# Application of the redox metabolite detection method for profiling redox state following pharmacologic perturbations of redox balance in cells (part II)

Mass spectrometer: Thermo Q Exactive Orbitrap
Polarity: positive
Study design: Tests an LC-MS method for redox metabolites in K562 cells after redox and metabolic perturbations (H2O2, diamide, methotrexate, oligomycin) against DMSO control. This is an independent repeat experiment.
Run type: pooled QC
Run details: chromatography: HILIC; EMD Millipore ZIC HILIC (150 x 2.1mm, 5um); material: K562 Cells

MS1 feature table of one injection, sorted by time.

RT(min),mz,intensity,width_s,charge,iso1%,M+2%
10.82,620.434,4.8e4,44,-,-,-
10.82,224.164,4.4e4,13,-,-,-
10.82,142.086,4.3e4,46,-,-,-
10.82,280.104,4.0e4,13,-,-,-
10.82,124.040,3.9e4,17,-,-,-
10.86,447.067,4.1e5,13,-,-,-
10.86,301.016,2.9e5,15,-,-,-
10.86,324.058,2.3e5,11,-,-,-
10.86,313.029,2.2e5,15,-,-,-
10.86,226.180,1.7e5,260,-,-,-
10.86,184.066,1.4e5,26,-,-,-
10.86,219.026,1.2e5,11,-,-,-
10.86,203.044,1.0e5,9,-,-,-
10.86,133.061,8.5e4,17,-,-,-
10.86,420.975,8.2e4,17,-,-,-
10.86,256.927,8.0e4,15,-,-,-
10.86,230.026,7.2e4,11,-,-,-
10.86,178.122,6.1e4,37,-,-,-
10.86,469.049,5.7e4,9,-,-,-
10.86,210.196,5.6e4,13,-,-,-
10.86,316.906,5.3e4,13,-,-,-
10.86,230.042,5.3e4,13,-,-,-
10.86,323.010,5.3e4,9,-,-,-
10.86,127.039,5.3e4,20,-,-,-
10.86,158.081,4.2e4,50,-,-,-
10.86,316.187,4.1e4,13,-,-,-
10.86,166.086,3.9e4,52,-,-,-
10.86,438.378,3.8e4,57,-,-,-
10.90,190.107,3.8e5,166,-,-,-
10.90,273.036,3.7e5,17,-,-,-
10.90,322.112,7.9e4,13,-,-,-
10.90,322.998,7.3e4,17,-,-,-
10.90,113.107,7.2e4,87,-,-,-
10.90,316.993,7.2e4,15,-,-,-
10.90,534.929,6.6e4,15,-,-,-
10.90,166.107,6.1e4,166,-,-,-
10.90,123.091,5.8e4,55,-,-,-
10.90,112.050,5.5e4,15,-,-,-
10.90,416.871,5.5e4,13,-,-,-
10.90,219.005,5.5e4,11,-,-,-
10.90,611.183,5.0e4,33,-,-,-
10.90,131.053,4.7e4,15,-,-,-
10.90,116.107,4.4e4,22,-,-,-
10.90,436.341,3.9e4,22,-,-,-
10.90,112.112,3.7e4,15,-,-,-
10.93,205.082,1.7e5,15,-,-,-
10.93,119.085,1.2e5,227,-,-,-
10.93,399.249,5.2e4,109,-,-,-
10.93,253.102,4.9e4,17,-,-,-
10.93,300.983,4.4e4,13,-,-,-
10.93,141.051,4.0e4,13,-,-,-
10.93,185.117,3.6e4,13,-,-,-
10.97,309.045,2.3e5,15,-,-,-
10.97,710.034,2.2e5,13,1,32,-
10.97,212.085,1.1e5,35,-,-,-
10.97,769.888,9.2e4,31,-,-,-
10.97,336.104,6.8e4,17,-,-,-
10.97,153.091,4.4e4,94,-,-,-
10.97,180.102,3.7e4,24,-,-,-
10.97,153.127,3.6e4,17,-,-,-
10.97,275.934,3.6e4,9,-,-,-
10.97,193.158,3.5e4,9,-,-,-
10.97,304.175,3.4e4,9,-,-,-
11.00,747.907,3.9e5,24,1,24,17
11.00,741.902,1.1e5,22,-,-,-
11.00,184.081,7.0e4,15,-,-,-
11.00,474.378,4.4e4,24,-,-,-
11.04,337.171,4.5e5,20,1,14,-
11.04,397.164,3.4e5,33,1,14,-
11.04,553.951,6.2e4,26,-,-,-
11.04,192.138,5.4e4,227,-,-,-
11.04,447.346,4.8e4,22,-,-,-
11.04,144.138,4.4e4,70,-,-,-
11.04,816.027,4.0e4,9,-,-,-
11.04,184.181,4.0e4,13,-,-,-
11.04,181.122,3.8e4,20,-,-,-
11.04,444.331,3.8e4,11,-,-,-
11.08,428.036,4.8e5,26,-,-,-
11.08,546.999,2.8e5,20,1,24,-
11.08,649.929,2.0e5,28,1,34,19
11.08,545.949,1.9e5,20,-,-,-
11.08,567.061,1.4e5,13,-,-,-
11.08,643.925,1.3e5,20,-,-,-
11.08,176.037,9.9e4,11,-,-,-
11.08,586.975,8.4e4,22,-,-,-
11.08,97.028,7.7e4,9,-,-,-
11.08,912.004,5.8e4,9,-,-,-
11.08,226.055,5.5e4,13,-,-,-
11.08,809.009,5.5e4,9,-,-,-
11.08,290.268,5.3e4,59,-,-,-
11.08,567.969,5.1e4,13,-,-,-
11.08,553.060,5.0e4,15,-,-,-
11.08,285.184,4.6e4,11,-,-,-
11.08,230.175,4.4e4,50,-,-,-
11.08,142.122,4.3e4,24,-,-,-
11.08,149.059,4.3e4,17,-,-,-
11.08,254.086,3.6e4,13,-,-,-
11.11,551.952,3.6e5,31,1,26,-
11.11,611.025,2.0e5,20,-,-,-
11.11,426.990,1.3e5,17,-,-,-
11.11,737.993,9.3e4,15,-,-,-
11.11,508.032,6.7e4,11,-,-,-
11.11,567.930,6.0e4,24,-,-,-
11.11,90.091,5.9e4,90,-,-,-
11.11,383.217,5.6e4,127,-,-,-
11.11,139.112,5.2e4,168,-,-,-
11.11,310.310,4.7e4,55,-,-,-
11.11,170.117,4.3e4,72,-,-,-
11.11,559.156,4.3e4,9,-,-,-
11.11,137.065,4.2e4,17,-,-,-
11.11,665.905,3.7e4,17,-,-,-
11.15,191.066,1.7e5,15,-,-,-
11.15,257.153,1.2e5,55,-,-,-
11.15,252.992,1.1e5,26,-,-,-
11.15,212.106,1.1e5,31,-,-,-
11.15,429.039,5.9e4,26,-,-,-
11.15,178.122,4.8e4,28,-,-,-
11.15,106.086,3.9e4,11,-,-,-
11.19,300.107,1.2e5,13,-,-,-
11.19,538.083,8.7e4,15,-,-,-
11.19,138.055,7.8e4,22,-,-,-
11.19,364.064,5.5e4,11,-,-,-
11.19,117.091,4.3e4,39,-,-,-
11.19,200.164,4.1e4,44,-,-,-
11.19,415.211,4.0e4,52,-,-,-
11.19,125.096,3.5e4,15,-,-,-
11.22,303.047,3.1e5,20,-,-,-
11.22,744.081,1.8e5,15,-,-,-
11.22,343.039,1.0e5,15,-,-,-
11.22,671.911,6.5e4,33,-,-,-
11.22,171.100,5.4e4,87,-,-,-
11.22,372.544,5.0e4,11,-,-,-
11.22,372.951,4.9e4,15,-,-,-
11.22,414.883,3.5e4,9,-,-,-
11.26,233.124,1.2e5,15,-,-,-
11.26,790.001,5.9e4,13,-,-,-
11.26,450.018,5.5e4,26,-,-,-
11.26,573.934,3.8e4,33,-,-,-
11.30,261.036,2.9e5,15,-,-,-
11.30,207.005,1.8e5,13,-,-,-
11.30,278.063,1.5e5,15,-,-,-
11.30,177.050,1.4e5,13,-,-,-
11.30,199.032,1.1e5,11,-,-,-
11.30,538.164,8.9e4,18,-,-,-
11.30,150.112,8.0e4,92,-,-,-
11.30,333.057,7.1e4,20,-,-,-
11.30,134.045,4.5e4,11,-,-,-
11.30,684.200,4.4e4,33,-,-,-
11.30,281.098,4.4e4,17,-,-,-
11.30,174.992,4.1e4,39,-,-,-
11.30,124.040,3.9e4,20,-,-,-
11.30,89.060,3.7e4,46,-,-,-
11.30,403.304,3.7e4,15,-,-,-
11.30,298.052,3.6e4,11,-,-,-
11.33,449.076,4.8e5,13,1,18,-
11.33,225.015,4.2e5,13,-,-,-
11.33,127.039,3.5e5,15,-,-,-
11.33,243.026,3.2e5,13,-,-,-
11.33,402.977,1.1e5,13,-,-,-
11.33,408.160,1.1e5,13,-,-,-
11.33,343.053,1.1e5,13,-,-,-
11.33,139.018,6.4e4,118,-,-,-
11.33,287.087,5.2e4,11,-,-,-
11.33,362.119,5.1e4,9,-,-,-
11.33,287.221,5.1e4,20,-,-,-
11.33,483.014,5.0e4,13,-,-,-
11.37,484.276,2.8e5,15,1,28,-
11.37,237.196,1.2e5,485,-,-,-
11.37,471.059,9.8e4,15,-,-,-
11.37,225.196,5.8e4,105,-,-,-
11.37,211.169,5.6e4,120,-,-,-
11.37,372.100,5.3e4,59,-,-,-
11.37,424.959,5.1e4,9,-,-,-
11.37,290.268,4.6e4,68,-,-,-
11.37,664.459,4.6e4,35,-,-,-
11.37,128.107,4.3e4,83,-,-,-
11.37,189.179,4.2e4,50,-,-,-
11.37,102.091,3.8e4,9,-,-,-
11.37,207.159,3.7e4,22,-,-,-
11.37,131.053,3.6e4,20,-,-,-
11.40,277.102,4.8e5,11,1,10,-
11.40,370.073,9.6e4,15,-,-,-
11.40,136.931,5.2e4,50,-,-,-
11.40,210.196,4.3e4,53,-,-,-
11.40,170.092,4.1e4,37,-,-,-
11.44,436.865,7.2e4,26,-,-,-
11.44,290.145,7.2e4,13,-,-,-
11.44,177.957,6.3e4,87,-,-,-
11.44,193.133,4.7e4,138,-,-,-
11.44,332.330,4.4e4,35,-,-,-
11.44,447.346,4.1e4,13,-,-,-
11.48,442.146,2.2e5,15,1,17,-
11.48,187.000,1.7e5,22,-,-,-
11.48,746.097,1.5e5,22,1,27,-
11.48,208.982,1.0e5,26,-,-,-
11.48,181.008,7.9e4,39,-,-,-
11.48,243.073,6.5e4,24,-,-,-
11.48,380.857,5.3e4,35,-,-,-
11.48,379.915,5.2e4,24,-,-,-
11.48,295.093,5.0e4,15,-,-,-
